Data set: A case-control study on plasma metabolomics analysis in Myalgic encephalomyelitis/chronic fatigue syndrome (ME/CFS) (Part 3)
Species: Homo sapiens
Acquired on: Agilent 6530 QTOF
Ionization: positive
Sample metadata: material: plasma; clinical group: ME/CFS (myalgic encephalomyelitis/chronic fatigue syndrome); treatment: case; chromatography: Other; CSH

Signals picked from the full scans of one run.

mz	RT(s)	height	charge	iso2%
615.451	207	1.4e4	2	-
593.441	207	1.8e4	2	-
571.427	208	1.4e4	2	-
549.927	209	3.7e4	-	-
549.414	209	1.4e4	1	-
338.341	210	3.5e4	1	-
527.401	210	1.2e4	2	-
636.460	211	1.2e4	1	-
860.665	214	1.1e4	1	-
122.060	217	1.3e4	-	-
368.423	218	7.4e4	1	5
312.326	219	1.2e4	-	-
382.378	221	4.1e4	1	-
366.263	221	3.1e4	-	-
413.265	221	1.5e4	1	-
425.445	221	1.4e4	1	-
702.212	221	1.3e4	1	58
338.341	222	9.6e4	1	4
675.674	222	3.6e4	1	14
439.461	222	1.7e4	1	8
419.314	226	1.4e4	1	-
506.419	227	1.5e4	1	-
460.362	231	1.8e4	1	-
444.455	234	1.3e4	1	-
934.638	236	1.0e4	1	21
439.212	239	2.2e4	-	-
366.370	242	1.6e4	1	-
122.058	242	1.4e4	-	-
776.232	248	1.1e4	1	62
570.443	249	1.1e4	-	-
675.543	251	9.1e4	1	10
439.377	255	8.6e4	1	7
530.476	255	2.9e4	-	-
558.508	255	9.8e4	1	9
457.388	255	3.4e4	1	8
701.558	256	1.5e5	1	12
935.751	256	1.2e5	1	23
544.492	256	7.1e4	1	11
479.374	256	5.9e4	1	8
501.425	256	5.1e4	1	-
778.539	256	1.1e4	1	-
474.414	256	1.9e5	1	7
257.210	256	4.8e4	1	-
516.461	257	2.7e4	1	-
780.554	259	1.6e4	-	-
804.554	261	1.3e4	1	-
225.208	262	1.4e5	-	-
253.239	262	1.3e4	-	-
239.224	262	4.9e4	-	-
754.537	263	1.4e4	1	19
226.211	265	2.1e4	-	-
122.059	266	1.3e4	-	-
830.569	267	1.6e4	1	22
730.537	268	8.5e4	1	14
689.558	268	6.7e4	1	13
227.205	268	4.9e4	-	-
531.407	270	1.3e4	1	-
425.196	271	2.4e4	-	-
792.555	272	1.4e4	1	18
780.553	275	3.0e5	1	-
806.568	275	1.1e5	1	17
241.221	276	1.9e4	-	-
756.553	279	1.4e5	1	13
804.550	280	1.5e4	1	-
782.569	280	4.9e5	1	14
512.502	280	2.8e4	1	-
768.555	280	2.0e4	1	18
187.060	281	1.1e4	-	-
1485.131	285	1.3e4	1	47
745.556	285	5.0e4	1	7
1406.137	286	2.4e4	1	47
725.556	286	6.6e4	1	13
744.553	287	1.1e5	-	-
1550.113	287	1.4e4	1	65
1509.133	287	8.2e4	1	49
703.573	288	1.8e6	1	12
376.394	288	2.0e4	1	-
577.518	288	1.4e4	1	-
862.623	288	3.3e4	1	74
1588.125	288	1.7e4	1	70
1634.099	288	1.1e4	1	59
806.567	289	5.7e6	1	19
1612.127	289	3.4e5	1	60
828.550	289	1.4e5	1	18
764.558	289	5.8e4	1	-
522.879	289	5.0e4	1	9
629.541	289	2.2e4	1	-
886.510	289	2.0e4	-	-
1693.120	289	1.6e4	1	61
1513.104	289	1.4e4	-	-
627.534	291	1.8e5	1	-
887.560	291	8.5e4	1	18
904.589	291	3.2e4	1	18
1638.142	291	1.3e4	1	55
931.463	291	1.0e4	1	-
706.540	291	1.7e5	1	12
770.568	291	6.2e4	1	14
909.546	291	2.3e4	1	24
156.113	291	1.1e4	-	-
832.585	292	2.9e5	1	19
